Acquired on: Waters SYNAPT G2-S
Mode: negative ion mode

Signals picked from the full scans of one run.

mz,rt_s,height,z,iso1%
293.180,439,7.8e2,-,-
838.224,439,6.7e2,-,-
568.291,439,5.4e2,-,-
628.245,439,5.2e2,-,-
287.611,439,4.0e2,-,-
696.237,439,4.0e2,-,-
351.217,441,2.1e3,-,-
702.250,441,1.9e3,1,41
545.277,441,1.4e3,1,49
545.314,441,1.0e3,-,-
551.331,441,9.4e2,-,-
547.292,441,6.3e2,-,-
717.344,442,2.1e3,1,48
473.325,442,1.1e3,-,-
405.188,442,1.0e3,-,-
435.199,442,9.5e2,-,-
223.134,442,4.6e2,-,-
510.287,443,1.7e3,-,-
478.317,443,1.4e3,-,-
384.935,443,1.2e3,-,-
375.183,443,8.0e2,-,-
544.313,443,5.5e2,-,-
549.287,443,4.9e2,-,-
653.290,443,4.9e2,-,-
578.275,443,4.7e2,-,-
397.166,443,4.3e2,-,-
677.348,443,4.1e2,-,-
261.114,443,3.8e2,-,-
647.342,444,2.4e3,-,-
471.241,444,2.3e3,1,22
509.274,444,1.7e3,-,-
429.212,444,1.4e3,-,-
552.299,444,8.8e2,-,-
451.195,444,8.6e2,-,-
577.262,444,7.2e2,-,-
503.335,445,3.6e3,-,-
353.233,445,3.1e3,1,22
571.323,445,2.4e3,-,-
421.219,445,1.3e3,-,-
355.249,445,8.9e2,-,-
232.925,445,4.6e2,-,-
543.254,446,3.9e3,1,24
437.215,446,2.9e3,1,28
611.241,446,1.8e3,-,-
297.114,446,1.5e3,-,-
476.246,446,1.1e3,1,49
661.322,446,1.1e3,1,41
505.203,446,1.1e3,-,-
679.228,446,8.9e2,-,-
747.216,446,6.8e2,-,-
367.212,446,5.1e2,-,-
515.265,446,4.4e2,-,-
141.092,446,3.7e2,-,-
559.249,447,2.7e3,1,16
417.189,447,2.0e3,-,-
310.165,447,1.6e3,-,-
627.236,447,1.0e3,-,-
349.202,447,9.5e2,-,-
169.087,447,9.3e2,-,-
695.218,447,6.8e2,-,-
622.301,447,5.4e2,-,-
481.232,447,5.0e2,-,-
557.309,447,4.6e2,-,-
800.540,447,4.6e2,-,-
385.172,447,3.8e2,-,-
481.315,447,3.7e2,-,-
467.223,448,1.3e3,-,-
539.322,448,1.3e3,-,-
310.930,448,8.2e2,-,-
372.184,448,8.2e2,-,-
417.210,448,6.3e2,-,-
308.099,448,4.2e2,-,-
589.257,448,4.0e2,-,-
313.119,449,3.7e3,1,19
599.286,449,2.8e3,1,30
569.308,449,1.8e3,-,-
667.271,449,8.2e2,1,41
395.244,449,5.6e2,-,-
735.260,449,5.1e2,-,-
397.259,450,2.8e3,-,-
729.343,450,2.8e3,1,42
727.329,450,2.0e3,-,-
344.153,450,1.7e3,-,-
465.244,450,1.2e3,-,-
335.101,450,1.1e3,-,-
764.521,450,8.9e2,-,-
583.286,450,6.4e2,-,-
855.587,450,5.2e2,1,30
568.263,450,4.1e2,-,-
485.288,452,3.4e3,1,38
353.113,452,3.1e3,1,18
621.325,452,2.5e3,-,-
443.082,452,1.6e3,-,-
553.277,452,1.5e3,-,-
78.959,452,1.2e3,-,-
378.917,452,9.8e2,-,-
346.195,452,8.7e2,-,-
459.165,452,8.1e2,-,-
317.131,452,7.7e2,-,-
685.359,452,5.2e2,-,-
221.082,452,5.0e2,-,-
209.118,452,4.5e2,-,-
342.136,453,1.6e3,-,-
503.300,453,1.3e3,-,-
221.119,453,6.4e2,-,-
421.099,453,6.1e2,-,-
511.070,453,5.1e2,-,-
365.197,453,4.0e2,-,-
525.251,454,1.1e3,1,41
624.317,454,8.5e2,-,-
545.313,454,7.1e2,-,-
675.337,454,6.8e2,-,-
545.277,454,3.7e2,-,-
149.061,455,3.1e3,-,-
499.305,455,1.3e3,-,-
239.090,455,1.2e3,-,-
269.138,455,8.6e2,-,-
291.163,455,6.7e2,-,-
171.102,455,5.4e2,-,-
363.179,455,4.8e2,-,-
827.562,455,4.0e2,-,-
397.219,456,3.1e3,-,-
478.262,456,3.0e3,1,39
387.147,456,2.9e3,-,-
267.113,456,2.7e3,-,-
637.294,456,1.5e3,-,-
301.202,456,1.4e3,-,-
705.284,456,1.0e3,-,-
323.183,456,7.9e2,-,-
452.922,456,7.3e2,-,-
546.249,456,5.9e2,-,-
375.065,456,5.3e2,-,-
491.190,456,4.4e2,-,-
765.524,456,4.4e2,-,-
504.308,456,4.1e2,-,-
555.290,457,2.8e3,1,42
309.207,457,2.4e3,-,-
489.206,457,2.2e3,-,-
195.101,457,1.2e3,-,-
207.139,457,7.0e2,-,-
623.280,457,4.5e2,-,-
876.572,457,4.0e2,-,-
127.113,457,3.6e2,-,-
471.235,458,2.9e3,-,-
489.319,458,2.0e3,1,31
557.305,458,8.1e2,-,-
381.190,458,5.1e2,-,-
489.246,458,4.9e2,-,-
263.128,458,4.4e2,-,-
492.255,460,4.0e3,1,16
907.539,460,3.5e3,-,-
895.502,460,2.2e3,-,-
605.224,460,2.0e3,1,37
532.289,460,2.0e3,-,-
1164.833,460,1.8e3,-,-
673.210,460,1.4e3,-,-
443.256,460,1.4e3,-,-
408.168,460,1.4e3,-,-
601.210,460,8.6e2,-,-
1035.489,460,8.0e2,-,-
799.495,460,7.9e2,-,-
614.205,460,7.6e2,-,-
520.297,460,6.5e2,-,-
341.004,460,6.3e2,-,-
431.227,460,6.1e2,-,-
681.235,460,5.4e2,-,-
553.208,460,4.7e2,-,-
1043.513,460,4.5e2,-,-
511.155,460,3.8e2,-,-
521.257,460,3.6e2,-,-
715.327,461,2.6e3,1,48
471.310,461,2.5e3,-,-
503.336,461,1.3e3,-,-
748.219,461,6.1e2,-,-
572.329,461,5.9e2,-,-
480.308,461,4.5e2,-,-
741.191,461,4.5e2,-,-
481.315,461,4.1e2,-,-
534.226,461,4.0e2,-,-
447.132,463,2.5e3,-,-
524.303,463,7.5e2,-,-
393.191,463,5.3e2,-,-
393.140,463,4.9e2,-,-
401.193,464,3.2e3,-,-
487.191,464,3.0e3,-,-
189.128,464,3.0e3,-,-
233.118,464,2.7e3,-,-
337.177,464,2.2e3,-,-
555.177,464,1.9e3,-,-
463.231,464,9.8e2,-,-
485.326,464,9.4e2,-,-
744.542,464,6.1e2,-,-
511.273,464,5.4e2,-,-
851.488,464,4.0e2,-,-
645.325,465,3.4e3,-,-
369.228,465,3.2e3,1,28
325.157,465,2.7e3,1,17
251.126,465,2.4e3,-,-
747.214,465,2.0e3,-,-
473.250,465,1.9e3,-,-
